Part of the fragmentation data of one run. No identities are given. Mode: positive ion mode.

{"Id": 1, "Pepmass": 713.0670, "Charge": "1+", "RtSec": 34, "MZ": [88.0637, 177.0434, 179.0405, 181.0376, 230.0460, 232.0441, 283.0494, 285.0463, 287.0434, 289.0409, 336.0528, 338.0498, 340.0473, 342.0451], "rel_int": [11, 88, 100, 23, 6, 9, 42, 97, 59, 9, 14, 56, 45, 9]}

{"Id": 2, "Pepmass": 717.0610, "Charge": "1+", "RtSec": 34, "MZ": [88.0637, 90.0606, 177.0434, 179.0405, 181.0375, 234.0400, 283.0488, 285.0464, 287.0435, 289.0404, 338.0497, 340.0474, 342.0445, 344.0414], "rel_int": [8, 7, 39, 100, 57, 6, 10, 53, 93, 46, 21, 50, 38, 10]}

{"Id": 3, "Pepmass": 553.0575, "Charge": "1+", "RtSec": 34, "MZ": [88.0637, 177.0434, 179.0405, 181.0370, 217.7661, 234.0698, 283.0502, 285.0464, 287.0436, 289.0408, 336.0532, 338.0493, 340.0479, 342.0458], "rel_int": [15, 59, 100, 26, 3, 4, 17, 62, 40, 5, 12, 28, 38, 15]}

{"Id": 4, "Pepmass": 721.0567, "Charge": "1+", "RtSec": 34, "MZ": [88.0635, 90.0606, 177.0434, 179.0405, 181.0374, 183.0342, 234.0411, 285.0466, 287.0438, 289.0410, 291.0378, 340.0475, 342.0445, 344.0421], "rel_int": [5, 16, 12, 79, 100, 24, 12, 25, 79, 100, 30, 20, 48, 35]}

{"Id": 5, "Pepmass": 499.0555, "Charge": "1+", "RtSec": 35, "MZ": [80.0829, 82.9695, 88.0637, 89.0598, 177.0437, 179.0404, 181.0374, 196.7726, 276.1133, 285.0458, 287.0442, 370.7150, 478.3546], "rel_int": [5, 6, 30, 6, 98, 100, 9, 6, 6, 9, 7, 6, 6]}

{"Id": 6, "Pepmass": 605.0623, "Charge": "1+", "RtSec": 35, "MZ": [88.0638, 177.0434, 179.0406, 181.0376, 230.0465, 232.0433, 283.0492, 285.0458, 287.0430, 336.0527, 338.0493, 340.0488, 393.0497, 444.0592], "rel_int": [17, 100, 99, 21, 5, 6, 47, 88, 41, 23, 69, 37, 9, 6]}

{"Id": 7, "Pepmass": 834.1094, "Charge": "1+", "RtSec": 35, "MZ": [127.0500, 181.9340, 243.0975, 244.1010, 245.0780, 260.1237, 283.0488, 285.0469, 287.0443, 336.0535, 338.0493, 340.0476, 542.7561, 713.0645], "rel_int": [43, 3, 100, 15, 3, 19, 3, 12, 4, 4, 6, 4, 4, 7]}

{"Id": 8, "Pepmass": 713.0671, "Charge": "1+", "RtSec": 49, "MZ": [88.0635, 177.0434, 179.0405, 181.0376, 230.0475, 232.0439, 283.0495, 285.0464, 287.0434, 289.0407, 336.0529, 338.0497, 340.0473, 342.0454], "rel_int": [10, 84, 95, 20, 6, 9, 43, 100, 60, 6, 12, 49, 36, 7]}

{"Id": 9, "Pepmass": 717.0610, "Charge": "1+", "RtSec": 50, "MZ": [88.0635, 90.0607, 127.0501, 177.0434, 179.0406, 181.0376, 183.0342, 285.0465, 287.0438, 289.0406, 338.0486, 340.0472, 342.0446, 344.0432], "rel_int": [11, 6, 5, 35, 100, 62, 5, 54, 92, 51, 24, 48, 45, 9]}

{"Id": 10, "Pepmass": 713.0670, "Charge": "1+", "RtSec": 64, "MZ": [88.0635, 90.0608, 177.0434, 179.0405, 181.0374, 232.0441, 283.0495, 285.0465, 287.0437, 289.0415, 336.0530, 338.0499, 340.0475, 342.0433], "rel_int": [14, 5, 87, 91, 18, 10, 44, 100, 52, 7, 14, 49, 46, 9]}

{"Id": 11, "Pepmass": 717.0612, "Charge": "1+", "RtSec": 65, "MZ": [88.0638, 90.0607, 177.0434, 179.0404, 181.0376, 234.0411, 283.0499, 285.0463, 287.0437, 289.0405, 338.0471, 340.0478, 342.0442, 344.0425], "rel_int": [10, 6, 37, 100, 57, 6, 5, 60, 79, 41, 18, 53, 47, 8]}

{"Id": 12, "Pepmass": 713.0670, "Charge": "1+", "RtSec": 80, "MZ": [88.0635, 177.0434, 179.0404, 181.0374, 230.0470, 232.0440, 283.0494, 285.0463, 287.0434, 289.0407, 336.0523, 338.0497, 340.0474, 342.0442], "rel_int": [10, 85, 95, 22, 5, 7, 40, 100, 58, 7, 16, 54, 43, 8]}

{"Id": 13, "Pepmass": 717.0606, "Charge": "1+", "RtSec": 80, "MZ": [88.0636, 90.0607, 177.0435, 179.0405, 181.0375, 232.0441, 283.0503, 285.0463, 287.0434, 289.0407, 338.0497, 340.0472, 342.0440, 344.0410], "rel_int": [7, 8, 35, 100, 57, 7, 12, 57, 98, 44, 20, 46, 38, 8]}

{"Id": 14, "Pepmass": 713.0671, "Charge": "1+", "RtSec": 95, "MZ": [88.0635, 177.0434, 179.0405, 181.0374, 230.0459, 232.0434, 283.0493, 285.0464, 287.0435, 289.0408, 336.0529, 338.0498, 340.0474, 342.0446], "rel_int": [11, 85, 90, 20, 5, 7, 42, 100, 56, 7, 16, 52, 41, 9]}

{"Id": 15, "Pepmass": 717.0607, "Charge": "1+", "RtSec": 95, "MZ": [88.0637, 90.0607, 177.0435, 179.0405, 181.0376, 234.0404, 283.0500, 285.0464, 287.0436, 289.0406, 338.0498, 340.0473, 342.0442, 344.0393], "rel_int": [10, 8, 45, 100, 58, 7, 11, 66, 88, 43, 19, 46, 42, 7]}

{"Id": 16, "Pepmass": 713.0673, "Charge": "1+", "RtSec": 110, "MZ": [88.0637, 177.0436, 179.0406, 181.0376, 230.0466, 232.0440, 283.0497, 285.0466, 287.0437, 289.0406, 336.0536, 338.0501, 340.0478, 342.0460], "rel_int": [11, 83, 94, 19, 5, 10, 44, 100, 54, 8, 16, 49, 42, 7]}

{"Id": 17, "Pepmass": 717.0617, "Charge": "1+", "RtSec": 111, "MZ": [88.0638, 90.0607, 177.0436, 179.0406, 181.0376, 234.0404, 283.0501, 285.0466, 287.0437, 289.0407, 338.0499, 340.0475, 342.0446, 344.0407], "rel_int": [10, 8, 43, 100, 58, 7, 9, 59, 93, 47, 20, 47, 39, 8]}

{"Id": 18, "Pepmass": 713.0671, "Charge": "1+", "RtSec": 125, "MZ": [88.0635, 177.0434, 179.0405, 181.0375, 230.0458, 232.0432, 283.0494, 285.0464, 287.0436, 289.0402, 336.0528, 338.0499, 340.0473, 342.0451], "rel_int": [10, 83, 91, 20, 4, 8, 39, 100, 56, 8, 14, 52, 39, 9]}

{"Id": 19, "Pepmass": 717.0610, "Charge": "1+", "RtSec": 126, "MZ": [88.0636, 90.0606, 177.0435, 179.0405, 181.0376, 283.0490, 285.0464, 287.0437, 289.0405, 291.0378, 338.0502, 340.0475, 342.0445, 344.0409], "rel_int": [11, 8, 40, 100, 56, 9, 61, 96, 44, 9, 24, 48, 39, 12]}

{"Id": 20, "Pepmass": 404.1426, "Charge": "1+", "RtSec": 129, "MZ": [136.0618, 137.0458, 268.1039, 269.1083], "rel_int": [100, 57, 32, 5]}

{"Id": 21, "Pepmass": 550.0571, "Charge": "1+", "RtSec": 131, "MZ": [88.0638, 130.8549, 137.0459, 176.0935, 177.0432, 179.0403, 190.8515, 283.0489, 285.0476, 336.0560, 338.0498, 470.2129], "rel_int": [11, 8, 12, 9, 100, 19, 8, 46, 51, 8, 38, 8]}

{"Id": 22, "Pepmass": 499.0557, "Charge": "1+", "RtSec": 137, "MZ": [88.0637, 96.9928, 157.9781, 177.0434, 179.0408, 181.0383, 363.2297], "rel_int": [30, 6, 6, 71, 100, 6, 7]}

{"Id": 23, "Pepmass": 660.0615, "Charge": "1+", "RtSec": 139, "MZ": [88.0635, 177.0436, 179.0406, 181.0375, 227.0914, 236.0562, 283.0494, 285.0466, 287.0437, 336.0529, 338.0501, 340.0473, 342.0465, 511.2018], "rel_int": [18, 68, 100, 28, 5, 5, 25, 74, 41, 8, 57, 45, 7, 5]}

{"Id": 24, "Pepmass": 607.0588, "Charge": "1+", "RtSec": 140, "MZ": [88.0637, 177.0436, 179.0406, 181.0379, 232.0446, 283.0488, 285.0466, 287.0440, 289.0408, 336.0528, 338.0493, 340.0468, 342.0442, 393.0507], "rel_int": [11, 89, 100, 35, 8, 22, 90, 69, 10, 19, 53, 64, 23, 9]}

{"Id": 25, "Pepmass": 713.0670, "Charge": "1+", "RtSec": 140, "MZ": [88.0637, 177.0435, 179.0406, 181.0376, 230.0461, 232.0438, 283.0497, 285.0466, 287.0436, 289.0407, 336.0531, 338.0499, 340.0474, 342.0444], "rel_int": [11, 92, 96, 24, 6, 8, 42, 100, 60, 9, 14, 54, 46, 9]}

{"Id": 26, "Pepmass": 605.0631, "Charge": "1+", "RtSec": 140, "MZ": [88.0638, 138.8925, 177.0435, 179.0407, 181.0376, 230.0487, 232.0451, 283.0502, 285.0468, 287.0438, 336.0521, 338.0504, 340.0487, 393.0483], "rel_int": [8, 5, 98, 100, 16, 6, 7, 50, 88, 40, 29, 77, 47, 5]}

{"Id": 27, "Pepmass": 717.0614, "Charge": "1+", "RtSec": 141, "MZ": [88.0636, 90.0605, 177.0435, 179.0406, 181.0375, 183.0344, 283.0500, 285.0466, 287.0436, 289.0406, 338.0501, 340.0475, 342.0444, 344.0414], "rel_int": [9, 8, 40, 100, 57, 7, 9, 60, 89, 46, 19, 50, 40, 9]}

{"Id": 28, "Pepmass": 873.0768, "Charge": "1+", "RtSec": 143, "MZ": [177.0437, 179.0402, 231.8789, 233.8750, 283.0484, 285.0461, 287.0441, 336.0541, 338.0499, 340.0472, 391.0540, 392.0536, 393.0534, 446.0527], "rel_int": [98, 84, 41, 36, 41, 88, 58, 39, 100, 79, 36, 28, 38, 28]}

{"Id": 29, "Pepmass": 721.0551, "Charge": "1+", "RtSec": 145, "MZ": [88.0637, 90.0609, 177.0437, 179.0405, 181.0376, 183.0347, 285.0474, 287.0433, 289.0404, 291.0364, 338.0498, 340.0476, 342.0448, 344.0411], "rel_int": [13, 19, 16, 80, 100, 31, 14, 76, 86, 36, 5, 25, 52, 46]}

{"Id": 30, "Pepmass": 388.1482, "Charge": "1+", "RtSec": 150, "MZ": [89.0598, 136.0618, 137.0459, 137.0652, 230.9382, 248.9490, 252.1088, 253.1129], "rel_int": [4, 100, 24, 5, 2, 2, 20, 2]}

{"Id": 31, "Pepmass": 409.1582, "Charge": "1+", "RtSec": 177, "MZ": [112.0505, 113.0542, 207.9918, 208.9945, 223.9865, 251.9810], "rel_int": [100, 2, 26, 2, 4, 24]}

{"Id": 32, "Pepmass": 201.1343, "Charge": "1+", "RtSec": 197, "MZ": [86.0352, 116.9747, 128.1434, 131.9744, 132.9695, 143.0815, 144.0854, 149.9849, 150.9804, 159.9683, 160.9641, 177.9800, 178.9751, 184.0463], "rel_int": [3, 3, 3, 18, 15, 100, 12, 9, 6, 3, 3, 3, 7, 3]}

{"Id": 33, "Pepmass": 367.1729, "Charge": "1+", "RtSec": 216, "MZ": [101.0596, 107.1435, 126.0662, 127.0700], "rel_int": [16, 4, 100, 5]}

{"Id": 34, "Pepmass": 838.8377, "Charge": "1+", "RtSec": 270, "MZ": [90.9767, 158.9641, 176.0660, 226.9516, 227.9556, 294.9377, 362.9260, 430.9138, 482.2199], "rel_int": [29, 43, 18, 100, 5, 2, 24, 15, 10]}

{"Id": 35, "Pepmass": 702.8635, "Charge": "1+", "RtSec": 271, "MZ": [90.9766, 158.9641, 176.0658, 226.9516, 227.9545, 294.9369, 362.9264, 430.9154, 482.2191], "rel_int": [36, 51, 17, 100, 5, 6, 19, 6, 3]}

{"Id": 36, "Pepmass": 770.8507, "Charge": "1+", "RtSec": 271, "MZ": [90.9767, 158.9641, 176.0656, 226.9515, 227.9554, 294.9373, 329.1416, 362.9261, 430.9142, 482.2227], "rel_int": [33, 54, 21, 100, 4, 4, 2, 21, 11, 7]}

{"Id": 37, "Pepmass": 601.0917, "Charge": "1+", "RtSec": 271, "MZ": [176.0657, 177.0692, 312.0387, 329.1416, 397.1293, 398.1329], "rel_int": [100, 10, 2, 13, 23, 4]}

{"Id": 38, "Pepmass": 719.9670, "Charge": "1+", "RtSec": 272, "MZ": [176.0658, 177.0692, 244.0536, 312.0396, 313.0415], "rel_int": [100, 11, 4, 57, 6]}

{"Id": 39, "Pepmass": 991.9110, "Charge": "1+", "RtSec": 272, "MZ": [90.9764, 156.8341, 176.0656, 226.7564, 226.9529, 267.7943, 312.0391, 313.0458, 379.2589, 448.0139, 472.4525, 482.2262, 516.0028], "rel_int": [5, 3, 100, 3, 5, 3, 55, 4, 4, 3, 3, 3, 14]}

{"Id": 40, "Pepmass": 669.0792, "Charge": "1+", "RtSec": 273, "MZ": [90.9766, 158.9645, 176.0658, 177.0695, 194.0217, 312.0390, 329.1426, 397.1297, 398.1322], "rel_int": [3, 3, 100, 6, 3, 3, 18, 26, 6]}

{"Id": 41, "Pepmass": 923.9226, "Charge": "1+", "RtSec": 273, "MZ": [90.9771, 117.1261, 154.1128, 158.9642, 176.0658, 177.0698, 199.0169, 226.9516, 312.0396, 313.0464, 338.9167, 448.0136, 516.0025, 622.9254], "rel_int": [4, 2, 2, 5, 100, 4, 2, 6, 63, 4, 3, 11, 5, 3]}

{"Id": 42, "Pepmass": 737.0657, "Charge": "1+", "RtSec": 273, "MZ": [85.0970, 90.9006, 90.9768, 154.8335, 158.9646, 176.0657, 194.0220, 226.9514, 312.0395, 329.1411, 397.1308, 398.1365, 732.5883], "rel_int": [2, 2, 4, 2, 3, 100, 4, 16, 4, 22, 44, 4, 3]}

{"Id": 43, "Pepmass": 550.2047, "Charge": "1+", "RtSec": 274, "MZ": [176.0658, 177.0690, 194.0220, 329.1420, 342.3341, 415.0851, 482.2233], "rel_int": [100, 3, 16, 12, 2, 3, 14]}

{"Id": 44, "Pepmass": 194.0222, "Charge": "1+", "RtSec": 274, "MZ": [89.0596, 100.8644, 149.0595, 194.0221], "rel_int": [11, 2, 3, 100]}

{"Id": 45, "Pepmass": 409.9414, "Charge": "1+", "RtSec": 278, "MZ": [122.9244, 190.9112, 242.0176, 257.9929, 258.9956, 279.9749], "rel_int": [92, 11, 4, 100, 15, 9]}

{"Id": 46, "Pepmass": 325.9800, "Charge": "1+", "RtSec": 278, "MZ": [91.8765, 106.9502, 109.8905, 122.9243, 190.9113, 242.0181, 257.9927, 321.1884], "rel_int": [7, 9, 5, 100, 9, 15, 90, 7]}

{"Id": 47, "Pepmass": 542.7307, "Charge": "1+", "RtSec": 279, "MZ": [122.9244, 206.8857, 207.8900, 290.8463], "rel_int": [100, 78, 3, 18]}

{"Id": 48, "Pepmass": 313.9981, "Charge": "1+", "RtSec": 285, "MZ": [89.0597, 100.9511, 103.0390, 139.0274, 143.1455, 162.0504, 176.0660, 178.0239, 179.0267, 182.0003], "rel_int": [3, 3, 11, 2, 3, 14, 5, 100, 6, 3]}

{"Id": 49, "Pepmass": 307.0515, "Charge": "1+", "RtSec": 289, "MZ": [112.0505, 113.0471, 113.0540, 114.0549, 280.1761], "rel_int": [100, 12, 60, 3, 4]}

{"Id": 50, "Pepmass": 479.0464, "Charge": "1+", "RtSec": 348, "MZ": [92.9659, 112.0993, 162.0081, 172.0288, 186.0448, 217.0279, 243.0053, 258.0302, 284.9727, 302.0182, 303.0223, 346.0091, 347.0142, 396.1456], "rel_int": [5, 78, 10, 24, 7, 9, 7, 8, 5, 90, 19, 100, 10, 5]}

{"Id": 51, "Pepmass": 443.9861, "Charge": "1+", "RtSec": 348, "MZ": [112.0996, 116.9509, 132.9459, 172.0295, 174.0082, 217.0271, 229.9987, 230.0344, 243.0067, 258.0282, 302.0189, 303.0225, 346.0088, 347.0121], "rel_int": [75, 6, 5, 19, 5, 14, 7, 4, 5, 6, 100, 20, 48, 15]}

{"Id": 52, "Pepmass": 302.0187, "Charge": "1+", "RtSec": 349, "MZ": [99.0918, 112.0995, 113.1027, 114.9351, 116.9508, 156.0894, 162.0086, 172.0290, 174.0091, 186.0457, 212.0245, 217.0280, 243.0062, 302.0190], "rel_int": [10, 100, 5, 5, 6, 4, 6, 6, 4, 6, 11, 19, 6, 15]}

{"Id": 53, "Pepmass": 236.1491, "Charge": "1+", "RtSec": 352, "MZ": [110.0120, 173.0705, 191.0815, 195.0391, 236.1497], "rel_int": [3, 4, 23, 4, 100]}

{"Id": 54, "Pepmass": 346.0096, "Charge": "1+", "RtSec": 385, "MZ": [90.9474, 96.9033, 112.0995, 116.9508, 130.9667, 132.9455, 172.0296, 186.0435, 217.0271, 258.0864, 302.0190, 303.0217, 339.7441, 346.0099], "rel_int": [6, 5, 100, 6, 5, 6, 10, 6, 26, 6, 43, 8, 5, 8]}

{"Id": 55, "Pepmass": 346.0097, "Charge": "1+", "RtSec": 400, "MZ": [112.0995, 116.9508, 130.0861, 149.9172, 156.9829, 162.0082, 172.0285, 186.0448, 196.8962, 202.0031, 203.9935, 217.0267, 243.0069, 302.0179], "rel_int": [100, 6, 8, 6, 6, 6, 9, 7, 6, 6, 6, 11, 13, 52]}

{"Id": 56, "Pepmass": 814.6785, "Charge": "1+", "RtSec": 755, "MZ": [86.0966, 95.0853, 124.9997, 184.0733, 185.0765, 252.2678, 264.2406, 264.2684, 265.2727, 282.2795, 423.7261, 616.6020, 617.6046, 634.6115], "rel_int": [9, 2, 5, 100, 4, 7, 3, 77, 14, 4, 2, 8, 4, 8]}

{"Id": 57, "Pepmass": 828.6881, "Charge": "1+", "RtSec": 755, "MZ": [86.0965, 109.1008, 184.0733, 252.2691, 264.2682, 265.2720, 282.2785, 616.4811, 630.6261, 631.6194, 632.6340, 648.6285, 649.6323], "rel_int": [9, 2, 88, 16, 100, 13, 3, 2, 16, 8, 3, 4, 3]}

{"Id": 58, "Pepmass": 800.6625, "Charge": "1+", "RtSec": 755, "MZ": [86.0968, 89.0599, 95.0854, 128.8638, 139.1232, 184.0733, 252.2688, 264.2683, 265.2715, 282.2789, 484.9432, 602.5906, 603.5925, 620.5960], "rel_int": [4, 3, 4, 2, 3, 51, 24, 100, 16, 5, 3, 11, 5, 4]}

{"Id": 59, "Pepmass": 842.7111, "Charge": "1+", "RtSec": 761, "MZ": [86.0965, 124.9999, 184.0734, 252.2686, 264.2684, 265.2718, 278.2820, 282.2769, 292.2981, 394.1859, 644.6359, 645.6318, 765.4784, 773.9888], "rel_int": [7, 4, 87, 16, 100, 24, 7, 4, 8, 4, 18, 9, 5, 5]}

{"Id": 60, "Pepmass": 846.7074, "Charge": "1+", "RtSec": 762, "MZ": [95.0859, 184.0733, 264.2684, 282.2801, 661.6152, 662.6193, 666.6411, 667.6478, 722.7579], "rel_int": [8, 100, 10, 13, 13, 11, 25, 12, 7]}

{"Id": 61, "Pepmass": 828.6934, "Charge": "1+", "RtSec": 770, "MZ": [86.0966, 184.0735, 252.2685, 264.2682, 265.2720, 282.2784, 292.2998, 401.4243, 619.6255, 630.6158, 631.6208, 648.6265], "rel_int": [3, 45, 14, 100, 19, 5, 4, 2, 3, 14, 9, 4]}

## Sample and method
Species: Homo sapiens
MS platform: Q Exactive
Sample: treatment: tobramycin; extract: methanol, then water/methanol 4:1; clinical group: cystic fibrosis; material: sputum; method: HILIC positive DDA Q Exactive
Project: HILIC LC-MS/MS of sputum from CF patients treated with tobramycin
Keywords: Cystic fibrosis, HILIC, Sputum
Accession: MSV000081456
